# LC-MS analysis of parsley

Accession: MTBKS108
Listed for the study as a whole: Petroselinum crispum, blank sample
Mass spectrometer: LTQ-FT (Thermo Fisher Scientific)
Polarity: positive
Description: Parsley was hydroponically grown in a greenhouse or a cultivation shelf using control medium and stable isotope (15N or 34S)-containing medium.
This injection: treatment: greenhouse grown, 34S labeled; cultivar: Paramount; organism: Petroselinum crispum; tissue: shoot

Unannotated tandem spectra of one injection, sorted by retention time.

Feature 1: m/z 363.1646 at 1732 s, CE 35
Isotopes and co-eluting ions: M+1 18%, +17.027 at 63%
strong (>30%): 200.1282 201.1312
medium (5-30%): 106.8469 106.8541 106.8624 151.1402 156.9298 179.8141 179.8212 243.8715 257.7868 327.6967 329.7353 357.2532

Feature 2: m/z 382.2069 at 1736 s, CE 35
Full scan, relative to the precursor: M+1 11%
strong (>30%): 220.1327 236.0764 253.1023 302.3543
medium (5-30%): 96.9167 125.9633 125.9665 289.7124 330.8588 330.9250 362.4014 368.7528

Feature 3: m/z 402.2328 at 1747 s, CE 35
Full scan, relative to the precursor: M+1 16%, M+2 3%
strong (>30%): 195.1229
weak (<5%): 177.1125 196.1263

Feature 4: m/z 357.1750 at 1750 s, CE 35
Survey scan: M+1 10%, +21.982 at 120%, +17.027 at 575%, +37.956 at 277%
strong (>30%): 112.0015 113.1497 158.0766 178.0451 191.0663 239.9024 241.0547 241.0693 254.8206 303.2581 320.9059 320.9462

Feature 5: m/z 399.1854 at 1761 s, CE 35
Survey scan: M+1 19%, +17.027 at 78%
strong (>30%): 109.9248 117.0753 117.0868 140.8774 157.8156 161.1096 193.2342 262.1359 267.1447 272.2020 313.7896 332.7353 332.8000 334.8562

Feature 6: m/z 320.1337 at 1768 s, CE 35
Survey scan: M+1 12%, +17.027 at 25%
strong (>30%): 157.0839 261.0190
medium (5-30%): 79.0297 96.0827 130.0638 157.0688 168.7913 195.8362 209.2162 260.9590 292.8658 296.1744 315.7115 315.7326

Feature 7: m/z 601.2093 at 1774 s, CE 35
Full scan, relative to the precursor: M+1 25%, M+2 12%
strong (>30%): 439.1587
medium (5-30%): 175.8718 175.9037 177.0273 181.0713 272.7989 409.2730 445.8495 477.7840 477.8325 480.1862 486.3016 581.2922 581.6762

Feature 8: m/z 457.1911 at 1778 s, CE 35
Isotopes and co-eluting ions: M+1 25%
strong (>30%): 276.2643 321.0812 339.0927 409.2817 433.7632
medium (5-30%): 136.8470 136.8584 176.8214 192.9894 193.9425 339.0361 405.7677 409.1261 415.2995

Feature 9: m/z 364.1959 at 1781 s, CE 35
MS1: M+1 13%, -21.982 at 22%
strong (>30%): 185.0810
medium (5-30%): 92.9622 92.9646 94.0796 115.9735 115.9787 134.0000 140.9975 155.1278 201.1459 201.1602 222.9120 258.1395 258.1553

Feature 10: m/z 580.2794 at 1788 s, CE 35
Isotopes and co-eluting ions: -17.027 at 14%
strong (>30%): 239.1487 315.7386 409.2899
medium (5-30%): 171.1537 204.1039 221.8745 239.1323 268.7717 401.1447 476.9071 476.9684 503.0555 526.0150 552.7468

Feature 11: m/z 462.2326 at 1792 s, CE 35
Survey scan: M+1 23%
strong (>30%): 166.0864 297.1547
medium (5-30%): 315.7408 409.2923
weak (<5%): 158.0527 178.7938 178.8700 207.1905 214.0699 224.0769 240.2394 269.1595 412.3337 448.0397

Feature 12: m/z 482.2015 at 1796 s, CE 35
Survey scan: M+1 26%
strong (>30%): 166.0863
medium (5-30%): 130.8332 139.8309 235.1289 252.9511 315.7433 360.1792 374.9303 375.1543 380.9663 386.8655 409.2966 410.1938 461.2517

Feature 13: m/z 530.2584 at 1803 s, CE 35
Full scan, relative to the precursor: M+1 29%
strong (>30%): 166.0865 167.1066 409.2709
medium (5-30%): 141.0496 220.7861 247.0308 290.7991 301.8988 339.0032 347.1725 380.9964 386.2257 525.1721 525.3171

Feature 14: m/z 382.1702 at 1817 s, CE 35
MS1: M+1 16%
strong (>30%): 220.1190 315.7296
medium (5-30%): 99.9659 99.9683 108.0493 146.1393 159.9531 159.9671 160.0075 224.1124 251.8866 302.0446 331.0632 356.9137

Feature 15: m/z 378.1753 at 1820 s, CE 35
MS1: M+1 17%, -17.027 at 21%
strong (>30%): 91.8922 130.1608 146.9073 183.7844 183.7998 205.0296 210.8108 210.8481 218.8254 240.2314 240.2577 340.7194 355.2839

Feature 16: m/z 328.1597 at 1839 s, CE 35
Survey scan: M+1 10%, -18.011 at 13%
strong (>30%): 87.8756 104.8870 106.0096 119.0141 190.7852 203.9872 214.0565 225.2870 241.2559 257.1993 311.1325 315.7046 315.7211 320.2130

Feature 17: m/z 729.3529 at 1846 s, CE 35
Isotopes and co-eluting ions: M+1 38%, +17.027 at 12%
strong (>30%): 581.5671
medium (5-30%): 205.8129 238.0244 260.7602 261.2744 299.9454 301.7533 334.6716 439.2435 552.0860 581.8563 599.3676 678.4838 716.3681

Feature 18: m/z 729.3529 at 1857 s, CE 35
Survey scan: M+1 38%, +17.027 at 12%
strong (>30%): 315.8307 356.4243 409.2410 450.7811 491.0219 520.4058 581.5651 692.3424 692.8810
medium (5-30%): 222.0626 310.1575 438.2178 599.1769 692.2706

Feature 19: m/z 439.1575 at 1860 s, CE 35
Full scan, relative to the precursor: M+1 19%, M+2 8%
strong (>30%): 277.1052 315.7179 409.2621
medium (5-30%): 136.1524 145.1558 174.1833 242.0708 254.7285 258.1866 263.0253 263.0627 393.3643 405.9029 409.3615

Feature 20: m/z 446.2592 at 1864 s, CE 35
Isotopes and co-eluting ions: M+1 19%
strong (>30%): 239.1492
weak (<5%): 177.1123 409.2630

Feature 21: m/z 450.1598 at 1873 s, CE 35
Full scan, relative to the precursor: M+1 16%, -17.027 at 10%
strong (>30%): 288.1269 301.0927
medium (5-30%): 128.8337 153.0473 188.0513 202.9883 220.9757 226.0089 226.0533 245.7906 267.3211 303.0421 375.1731 440.2435

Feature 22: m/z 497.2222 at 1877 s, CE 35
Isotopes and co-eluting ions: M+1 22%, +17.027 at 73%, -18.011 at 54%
strong (>30%): 136.0051 185.9783 197.0504 197.0620 211.8576 216.0529 216.0703 251.7844 315.7177 323.7296 340.7975 340.8493 381.0102 460.2223

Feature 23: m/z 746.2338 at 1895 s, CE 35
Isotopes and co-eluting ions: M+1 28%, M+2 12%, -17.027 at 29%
strong (>30%): 219.7838 227.1185 257.9221 261.0602 315.7276 334.8617 409.2748 442.0165 478.9891 488.8267 613.7219 630.8498 631.0078 649.5634

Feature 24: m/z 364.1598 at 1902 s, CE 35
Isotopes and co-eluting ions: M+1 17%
strong (>30%): 93.9814 96.8552 96.8576 120.1548 132.0032 132.0115 132.0203 138.0961 160.0079 168.9070 315.6960 315.7170 334.8344 356.4330

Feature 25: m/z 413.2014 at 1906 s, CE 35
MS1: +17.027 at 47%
strong (>30%): 111.1056 121.9402 221.8949 236.1878 253.1971 281.1599 300.2265 334.8595 373.6572 409.2549
medium (5-30%): 110.1145 259.0631 306.9483 331.1535

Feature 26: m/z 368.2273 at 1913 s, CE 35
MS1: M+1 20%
strong (>30%): 249.0603 315.1077 315.7186
medium (5-30%): 96.0710 96.0765 109.1413 167.8133 167.8192 167.8289 193.7812 202.2083 231.0503 248.9914 294.2210

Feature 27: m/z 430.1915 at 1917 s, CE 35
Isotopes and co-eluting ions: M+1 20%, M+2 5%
strong (>30%): 321.0818 339.0925
medium (5-30%): 303.0717
weak (<5%): 145.0497 163.0606 237.1338 285.0603 315.7185 409.2607

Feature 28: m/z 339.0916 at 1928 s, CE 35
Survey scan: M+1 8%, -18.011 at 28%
strong (>30%): 89.9524 137.9628 187.0750 254.2500 303.3421 315.7257 321.0825 328.9113 334.8579
medium (5-30%): 82.0945 89.9560 206.2344 290.1020 303.2980

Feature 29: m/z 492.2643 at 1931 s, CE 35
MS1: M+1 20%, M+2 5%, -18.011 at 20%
strong (>30%): 313.1856 334.8566 345.1444 409.2624 442.0074
medium (5-30%): 223.2536 223.2741 313.2234 353.1307 381.0259 381.0499 440.2461 440.3436 448.5455

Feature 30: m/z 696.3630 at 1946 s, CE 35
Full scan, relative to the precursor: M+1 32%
strong (>30%): 315.7259 327.2015 334.8593 409.2750
medium (5-30%): 230.9730 243.8686 314.9608 334.8926 510.3058 526.5679 613.8243 613.8839 672.8851 673.0384

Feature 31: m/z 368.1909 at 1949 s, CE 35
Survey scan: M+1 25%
strong (>30%): 235.1135 315.7174 334.8547 338.9360
medium (5-30%): 116.8395 181.1852 201.9655 272.0603 272.1139 272.1244 272.2313 283.0789 283.1794 306.7699

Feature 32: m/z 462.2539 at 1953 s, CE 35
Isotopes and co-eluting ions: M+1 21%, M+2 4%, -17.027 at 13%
strong (>30%): 283.1746
weak (<5%): 334.8497

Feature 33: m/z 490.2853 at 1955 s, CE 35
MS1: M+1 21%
strong (>30%): 283.1748
medium (5-30%): 284.1781
weak (<5%): 177.1118

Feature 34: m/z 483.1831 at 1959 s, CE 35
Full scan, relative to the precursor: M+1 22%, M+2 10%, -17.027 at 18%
strong (>30%): 321.1302 483.1840
medium (5-30%): 130.1533 130.1573 134.0408 186.9754 186.9940 265.0294 321.0820 334.8496 359.9239 392.1631 409.2602 480.2134

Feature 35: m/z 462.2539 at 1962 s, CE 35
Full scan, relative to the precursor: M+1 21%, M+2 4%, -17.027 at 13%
strong (>30%): 283.1756
medium (5-30%): 284.1790

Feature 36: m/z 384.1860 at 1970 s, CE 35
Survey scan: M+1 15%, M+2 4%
strong (>30%): 108.8619 108.8696 214.1244 315.7113 334.8326 334.8518 336.6848 381.0274
medium (5-30%): 107.1379

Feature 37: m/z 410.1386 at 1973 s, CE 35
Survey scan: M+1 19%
strong (>30%): 281.0970
medium (5-30%): 264.0710 280.1048 315.7140 334.8575 365.1059 381.0301 391.1406
weak (<5%): 178.0375 280.9087 315.6906 341.3915 379.9629 383.8257

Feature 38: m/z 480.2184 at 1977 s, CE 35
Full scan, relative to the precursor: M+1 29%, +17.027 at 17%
strong (>30%): 395.1930
medium (5-30%): 248.1396 377.1827
weak (<5%): 333.1676

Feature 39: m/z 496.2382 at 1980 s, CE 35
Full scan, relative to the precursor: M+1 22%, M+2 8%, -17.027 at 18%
strong (>30%): 335.1105
medium (5-30%): 146.1503 173.8964 239.8563 247.2972 315.7191 329.9120 334.8577 381.0348 381.0612 389.8738 397.1518 409.2729 430.3243

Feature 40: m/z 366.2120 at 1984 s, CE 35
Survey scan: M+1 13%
strong (>30%): 285.1159 308.7112 315.7252 334.8614 348.2027
medium (5-30%): 98.9677 100.0489 149.9813 175.9403 175.9728 221.1426 279.7920 279.8471 358.2691

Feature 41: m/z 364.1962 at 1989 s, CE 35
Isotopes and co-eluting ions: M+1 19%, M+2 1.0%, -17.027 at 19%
strong (>30%): 184.8113 185.1173 230.2115 315.7149 334.8506 360.1132
medium (5-30%): 157.1029 159.9857 159.9926 183.7849 203.0481 203.0544 210.2588 266.8826

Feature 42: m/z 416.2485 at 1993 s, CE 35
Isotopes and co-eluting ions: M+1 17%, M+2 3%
strong (>30%): 209.1385
medium (5-30%): 210.1418
weak (<5%): 147.1015

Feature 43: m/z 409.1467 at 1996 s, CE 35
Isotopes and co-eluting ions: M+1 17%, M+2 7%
strong (>30%): 131.0333 315.7155 334.8557 365.1068 381.0363
medium (5-30%): 184.9604 215.8149 241.8791 256.9463 256.9790 264.9085 343.1128 380.9997 397.2946

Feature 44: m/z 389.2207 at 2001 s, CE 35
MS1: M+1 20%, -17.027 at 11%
strong (>30%): 209.1385 210.1418 334.8466 381.0338
medium (5-30%): 96.0901 109.0967 115.1333 184.1169 184.1531 315.7176 334.8083 349.9747 379.9574 380.9009

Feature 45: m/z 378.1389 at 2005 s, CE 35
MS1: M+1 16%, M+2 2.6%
strong (>30%): 109.0841 146.9337 199.0601 235.1166 315.7305 334.8647
medium (5-30%): 120.1284 135.1091 192.0824 192.0930 223.0387 225.7749 235.0970 267.8628

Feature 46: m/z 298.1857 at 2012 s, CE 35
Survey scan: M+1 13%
strong (>30%): 253.1281
medium (5-30%): 235.1178
weak (<5%): 207.1229

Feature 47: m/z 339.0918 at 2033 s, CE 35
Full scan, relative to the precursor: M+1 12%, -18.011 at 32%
strong (>30%): 81.0821 128.8840 160.0119 166.9130 166.9324 206.8012 263.1020 264.3178 301.7384 313.8200 315.7128 315.7337 320.0759 334.8463

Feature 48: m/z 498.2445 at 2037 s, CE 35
strong (>30%): 315.7324 334.8686 381.0565
medium (5-30%): 135.9324 156.9478 174.0347 230.2226 242.9248 242.9498 334.4102 392.8350 392.8984 392.9975 470.3878

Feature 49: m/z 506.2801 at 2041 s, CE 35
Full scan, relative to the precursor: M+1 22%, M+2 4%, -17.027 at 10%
strong (>30%): 327.2006

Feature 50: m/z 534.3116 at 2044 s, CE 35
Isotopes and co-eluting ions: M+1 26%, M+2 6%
strong (>30%): 327.2014
weak (<5%): 177.1121 221.1385 239.1490 283.1754 328.2049

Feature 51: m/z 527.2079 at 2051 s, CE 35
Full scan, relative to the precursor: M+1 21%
strong (>30%): 365.1570 527.2104
medium (5-30%): 251.2367 288.3486 334.8620 381.0497 406.7299
weak (<5%): 225.9930 300.8551 300.8823 327.6997 327.7219 481.8043 499.2310

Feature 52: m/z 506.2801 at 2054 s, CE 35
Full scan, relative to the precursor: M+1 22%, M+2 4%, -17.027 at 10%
strong (>30%): 327.2018
medium (5-30%): 328.2053
weak (<5%): 177.1123 221.1387

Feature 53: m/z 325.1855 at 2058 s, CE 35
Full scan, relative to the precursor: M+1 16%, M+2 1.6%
strong (>30%): 268.1444
medium (5-30%): 269.1480
weak (<5%): 212.0820

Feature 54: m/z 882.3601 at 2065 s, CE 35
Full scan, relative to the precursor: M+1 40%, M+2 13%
strong (>30%): 613.8966 789.2905
medium (5-30%): 230.8272 263.1031 314.9569 403.0126 409.2411 455.0344 460.4248 525.7391 526.2066 526.2298 591.8962 788.5477

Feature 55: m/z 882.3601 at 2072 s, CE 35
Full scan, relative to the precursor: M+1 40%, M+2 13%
strong (>30%): 235.1087 249.0585 256.9808 334.8529 381.0345 381.0481 480.4178 525.4941 578.4507 586.2048 586.4009 681.3649 765.8865 849.9969

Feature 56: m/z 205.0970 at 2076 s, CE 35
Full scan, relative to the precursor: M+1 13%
strong (>30%): 188.0704
medium (5-30%): 205.0972

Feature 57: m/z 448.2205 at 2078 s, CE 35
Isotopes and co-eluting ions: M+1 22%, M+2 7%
strong (>30%): 315.7162 334.8494 349.9554 356.8630 381.0329 409.2620
medium (5-30%): 130.9550 140.9621 179.1126 179.1274 349.8479 357.0853 376.1617 376.7841

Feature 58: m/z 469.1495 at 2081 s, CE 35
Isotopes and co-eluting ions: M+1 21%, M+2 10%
strong (>30%): 377.4167 397.6666 451.1387
medium (5-30%): 132.8947 143.8150 143.9665 169.1648 169.1906 169.1982 231.0554 266.0516 266.1707 304.9115 397.7368

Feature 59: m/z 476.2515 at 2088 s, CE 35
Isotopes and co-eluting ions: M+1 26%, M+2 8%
strong (>30%): 233.1201 251.1309 279.0872 297.1906 334.8456 349.3960 381.0322 395.1725 413.1847
medium (5-30%): 212.9959 213.0268 287.8769 318.1064 371.0896

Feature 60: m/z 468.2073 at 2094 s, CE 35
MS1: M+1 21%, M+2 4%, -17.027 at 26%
strong (>30%): 125.8308 221.8296 274.9605 293.1013 315.7119 324.0855 334.8460 367.0026 409.2534
medium (5-30%): 162.0802 192.0307 275.0093 406.2016 464.8949

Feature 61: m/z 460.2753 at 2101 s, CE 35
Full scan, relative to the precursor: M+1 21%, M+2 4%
strong (>30%): 253.1645
weak (<5%): 115.9376 129.0538 136.9659 156.1711 159.9160 207.2539 230.2217 293.7709 323.7448 334.8461 334.8675 359.0179 381.0294

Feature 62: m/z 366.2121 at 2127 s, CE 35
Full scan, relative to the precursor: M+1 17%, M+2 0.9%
strong (>30%): 313.1634 330.2643 334.8516 348.2743
medium (5-30%): 95.1101 151.1598 183.0518 246.9335 277.8224 290.1034 292.7002 301.1749 344.9498 363.2280

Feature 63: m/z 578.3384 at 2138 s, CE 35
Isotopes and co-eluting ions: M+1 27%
strong (>30%): 371.2280
weak (<5%): 306.9390 315.7178 327.2046 334.8561 345.2919 381.0416 388.8263 405.2103 409.2634 425.0220 552.2570 552.4841 574.2062

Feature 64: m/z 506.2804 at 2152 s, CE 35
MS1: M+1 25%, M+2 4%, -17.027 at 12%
strong (>30%): 327.2016
medium (5-30%): 277.1471
weak (<5%): 189.0940 253.1647 295.1574 381.0394 439.1989

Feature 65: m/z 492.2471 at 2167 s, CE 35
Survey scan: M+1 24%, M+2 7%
strong (>30%): 209.8659 334.8444 381.0275 409.2551
medium (5-30%): 170.1475 252.9372 252.9670 277.8344 277.8664 277.9008 381.8105 384.2482 409.3085 442.1242

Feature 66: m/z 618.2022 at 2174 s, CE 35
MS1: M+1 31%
strong (>30%): 315.7175 334.8571 381.0378 613.8863
medium (5-30%): 192.9167 210.8030 384.1324 417.2618 460.4243 469.4120 502.3769 502.5813 526.2569 575.4215

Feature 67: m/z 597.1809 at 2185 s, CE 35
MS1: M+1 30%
strong (>30%): 216.2704 227.7988 243.9573 332.8551 334.8596 381.0253 381.0536 409.2496 409.2812 413.1915 502.3519 572.1333 577.3356 594.2457

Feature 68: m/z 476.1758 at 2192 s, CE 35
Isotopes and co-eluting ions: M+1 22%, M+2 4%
strong (>30%): 297.1901
weak (<5%): 298.1934

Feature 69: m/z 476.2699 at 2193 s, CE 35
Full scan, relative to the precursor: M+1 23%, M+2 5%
strong (>30%): 297.1903
medium (5-30%): 298.1937

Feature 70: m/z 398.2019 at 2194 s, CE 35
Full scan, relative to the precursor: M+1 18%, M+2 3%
strong (>30%): 105.1175 211.9307 334.8549 389.2817
medium (5-30%): 105.1301 105.1344 126.0315 126.0382 184.0007 184.0096 239.7391 275.8976 371.8254 372.0794

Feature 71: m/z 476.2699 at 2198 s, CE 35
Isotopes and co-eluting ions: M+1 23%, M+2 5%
strong (>30%): 297.1908
medium (5-30%): 298.1941

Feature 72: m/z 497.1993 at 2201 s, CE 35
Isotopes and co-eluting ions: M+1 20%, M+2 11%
strong (>30%): 335.1471
medium (5-30%): 203.9613 251.1732 334.9883 335.1842 339.2154 344.9297 365.1525 388.8216 409.0517 409.2494 409.2772 409.3684 477.7200

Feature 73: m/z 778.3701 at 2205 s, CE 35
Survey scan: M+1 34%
strong (>30%): 315.7117 381.0431 409.2716 502.2774 552.5078
medium (5-30%): 258.2990 381.0999 387.9719 441.9934 526.0078 592.4857 630.8587 652.5122 672.1979

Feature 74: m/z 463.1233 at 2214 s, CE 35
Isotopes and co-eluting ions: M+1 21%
strong (>30%): 301.0710

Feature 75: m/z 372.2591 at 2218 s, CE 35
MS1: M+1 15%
strong (>30%): 327.2013

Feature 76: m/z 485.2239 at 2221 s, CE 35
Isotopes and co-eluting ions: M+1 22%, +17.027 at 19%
strong (>30%): 315.7279 321.0813 339.0927 381.0495 409.2755
medium (5-30%): 156.9187 202.0238 202.0542 244.9661 256.2423 256.2690 323.1680 438.9725 463.9879

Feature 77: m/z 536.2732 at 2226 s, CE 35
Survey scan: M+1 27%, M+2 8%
strong (>30%): 321.1726
medium (5-30%): 483.2258
weak (<5%): 233.1207 315.7312 339.1830 409.2786 501.2387

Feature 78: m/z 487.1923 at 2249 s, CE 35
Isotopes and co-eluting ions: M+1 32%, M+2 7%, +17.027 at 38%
strong (>30%): 150.8213 240.2318 240.2885 276.2657 334.8684 409.2795 443.1251
medium (5-30%): 140.9210 192.9102 221.9846 268.1105 388.9110 411.4229 415.3651

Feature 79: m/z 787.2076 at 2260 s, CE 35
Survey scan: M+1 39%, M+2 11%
strong (>30%): 287.0550
medium (5-30%): 288.0583

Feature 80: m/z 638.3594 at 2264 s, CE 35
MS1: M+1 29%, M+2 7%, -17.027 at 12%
strong (>30%): 459.2802
medium (5-30%): 334.8445 334.8660 415.0966 502.2633 526.1735 552.4888 552.5233
weak (<5%): 187.1797 226.8570 226.9211 282.2122 438.0383 441.7841

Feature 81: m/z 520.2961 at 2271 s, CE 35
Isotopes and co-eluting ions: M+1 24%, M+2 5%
strong (>30%): 341.2165
medium (5-30%): 342.2200
weak (<5%): 177.1118

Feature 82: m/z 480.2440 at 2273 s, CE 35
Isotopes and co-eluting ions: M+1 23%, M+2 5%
strong (>30%): 318.0697 334.8499 409.2567
medium (5-30%): 132.9574 132.9771 152.0798 191.9593 195.0675 217.2696 300.3110 308.0490 334.8187 432.3013 461.8180

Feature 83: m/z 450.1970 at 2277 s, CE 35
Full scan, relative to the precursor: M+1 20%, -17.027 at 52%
strong (>30%): 129.1512 130.0127 303.0346 334.8299 356.4353 397.1489 409.2504
medium (5-30%): 216.9798 217.0066 218.0346 267.9249 386.4114 396.9287 397.1809

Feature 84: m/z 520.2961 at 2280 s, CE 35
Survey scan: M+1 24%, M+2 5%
strong (>30%): 341.2172
medium (5-30%): 342.2206
weak (<5%): 177.1121

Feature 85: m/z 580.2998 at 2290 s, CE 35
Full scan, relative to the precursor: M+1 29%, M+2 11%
strong (>30%): 365.1989 527.2524
medium (5-30%): 409.2817 552.5258
weak (<5%): 307.0589 365.1528 390.8892 403.8973 417.4466 418.5011 461.8491 478.8943 505.1297 521.6277

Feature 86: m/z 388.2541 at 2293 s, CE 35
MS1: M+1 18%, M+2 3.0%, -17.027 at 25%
strong (>30%): 371.2269
weak (<5%): 230.2162

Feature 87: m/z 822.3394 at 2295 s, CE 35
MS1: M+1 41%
strong (>30%): 334.8533 409.2614 421.1457 502.2740 613.9676 650.0256 690.3129 736.1882
medium (5-30%): 241.2567 308.3247 321.7678 332.8958 332.9302 409.1417

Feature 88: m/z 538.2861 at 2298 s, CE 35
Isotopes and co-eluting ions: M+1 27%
strong (>30%): 206.7565 263.1091 315.7317 409.2783 431.3541 502.2990 507.8625
medium (5-30%): 201.8905 204.7849 334.8736 346.4142 374.3521 382.1166 431.0080

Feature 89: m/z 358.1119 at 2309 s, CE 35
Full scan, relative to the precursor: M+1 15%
strong (>30%): 124.0537 142.9273 146.1330 146.1611 169.0558 169.0652 169.2166 190.8097 340.3578
medium (5-30%): 124.0368 142.9349

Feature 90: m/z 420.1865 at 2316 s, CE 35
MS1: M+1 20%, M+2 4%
strong (>30%): 175.9053 184.8293 206.2486 210.7856 230.2141 235.0559 263.7235 274.7892 275.1479 296.1065 310.6724 391.1521 391.2527 409.3152

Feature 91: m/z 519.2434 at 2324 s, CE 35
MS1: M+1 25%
strong (>30%): 172.0496 176.8574 214.9187 220.7703 230.2070 258.2209 315.7136 381.1320 382.7584 431.8960 431.9112 441.9507 480.3442 480.9179
